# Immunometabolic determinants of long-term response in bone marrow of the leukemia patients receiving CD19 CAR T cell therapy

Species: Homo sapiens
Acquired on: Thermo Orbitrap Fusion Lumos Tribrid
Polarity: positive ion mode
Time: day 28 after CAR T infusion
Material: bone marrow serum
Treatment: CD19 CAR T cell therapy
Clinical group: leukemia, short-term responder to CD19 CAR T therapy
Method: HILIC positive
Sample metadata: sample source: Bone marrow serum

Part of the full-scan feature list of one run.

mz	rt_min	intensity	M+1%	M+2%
274.2014	5.69	3.4e5	-	-
178.1187	5.69	3.3e5	-	-
153.0537	5.69	2.8e5	-	-
498.3189	5.69	2.7e5	-	-
259.0391	5.69	2.4e5	-	-
570.1460	5.69	2.4e5	-	-
73.0760	5.69	1.9e5	-	-
236.1763	5.69	1.8e5	-	-
158.1539	5.70	1.4e6	10	-
240.1020	5.70	7.2e5	20	-
224.0297	5.70	3.6e5	-	-
397.0706	5.70	2.3e5	-	-
196.1445	5.71	2.1e5	-	-
339.2683	5.72	1.1e6	-	-
508.3743	5.72	9.6e5	32	-
675.4072	5.72	2.5e5	40	-
91.0542	5.72	2.3e5	-	-
201.1638	5.72	2.0e5	-	-
467.3477	5.73	1.5e6	34	-
151.0866	5.73	9.2e5	-	-
126.1364	5.73	5.3e5	-	-
330.2276	5.73	3.5e5	-	-
321.2579	5.73	3.4e5	-	-
239.0486	5.73	2.7e5	-	-
484.3033	5.74	5.3e5	-	-
178.2879	5.74	4.7e5	-	-
271.1654	5.74	3.6e5	-	-
302.1962	5.74	2.6e5	-	-
526.2644	5.75	1.3e6	-	-
463.2326	5.75	9.8e5	-	-
132.1018	5.75	6.0e5	-	-
531.2199	5.75	4.9e5	-	-
462.2672	5.75	4.8e5	41	-
533.3255	5.75	4.6e5	-	-
480.2780	5.75	2.1e5	-	-
139.9879	5.75	2.1e5	-	-
332.2433	5.76	1.3e6	21	-
140.0019	5.76	1.1e6	-	-
72.0807	5.76	7.4e5	-	-
299.1392	5.76	7.0e5	23	-
207.2067	5.76	2.2e5	-	-
377.1453	5.76	2.1e5	-	-
190.0498	5.77	7.0e5	-	-
585.2701	5.77	3.6e5	-	-
234.1965	5.77	2.2e5	-	-
88.0757	5.78	3.3e5	-	-
284.1857	5.78	2.3e5	-	-
157.9746	5.78	2.2e5	-	-
199.0012	5.79	8.0e5	-	-
129.1021	5.79	6.3e5	-	-
530.1489	5.79	5.8e5	-	-
200.9966	5.79	3.0e5	-	-
537.8788	5.79	1.9e5	-	-
272.1857	5.79	1.9e5	-	-
181.0285	5.80	6.5e5	-	-
120.0807	5.80	5.8e5	12	-
347.1676	5.80	2.7e5	-	-
342.2122	5.80	2.4e5	-	-
170.9699	5.80	2.3e5	-	-
178.1187	5.80	2.1e5	-	-
124.0757	5.81	3.5e5	-	-
386.2383	5.81	2.6e5	-	-
180.1019	5.81	2.5e5	-	-
137.1073	5.81	2.3e5	-	-
444.3794	5.81	1.8e5	-	-
114.0662	5.82	5.0e5	-	-
221.0922	5.82	4.7e5	-	-
80.1310	5.82	3.8e5	-	-
74.0713	5.82	3.1e5	-	-
251.1028	5.82	2.8e5	-	-
458.3475	5.82	2.7e5	-	-
156.9840	5.82	2.6e5	-	-
430.2646	5.82	2.3e5	-	-
532.2514	5.83	7.7e5	41	-
83.0603	5.83	7.2e5	-	-
138.0913	5.83	2.1e5	-	-
160.1332	5.83	2.1e5	-	-
137.0458	5.83	2.0e5	-	-
85.0760	5.84	3.0e5	-	-
490.2069	5.84	2.8e5	-	-
261.1447	5.84	2.2e5	-	-
328.1425	5.86	7.3e5	-	-
325.1508	5.86	3.7e5	-	-
80.1310	5.86	3.3e5	-	-
514.1541	5.87	1.4e6	18	-
366.1172	5.88	4.4e5	-	-
358.1496	5.88	2.7e5	-	-
542.1491	5.88	2.0e5	-	-
115.0865	5.89	2.2e5	-	-
106.0862	5.90	2.4e5	-	-
88.0757	5.92	2.8e5	-	-
206.1400	5.92	2.1e5	13	-
330.2276	5.92	1.8e5	-	-
265.1770	5.93	1.0e6	14	-
126.0913	5.93	4.9e5	15	-
207.1240	5.93	2.1e5	11	-
172.0968	5.95	1.0e6	7	-
105.1105	5.95	5.8e5	-	-
272.1857	5.96	2.9e5	15	-
280.1544	5.97	6.3e5	18	-
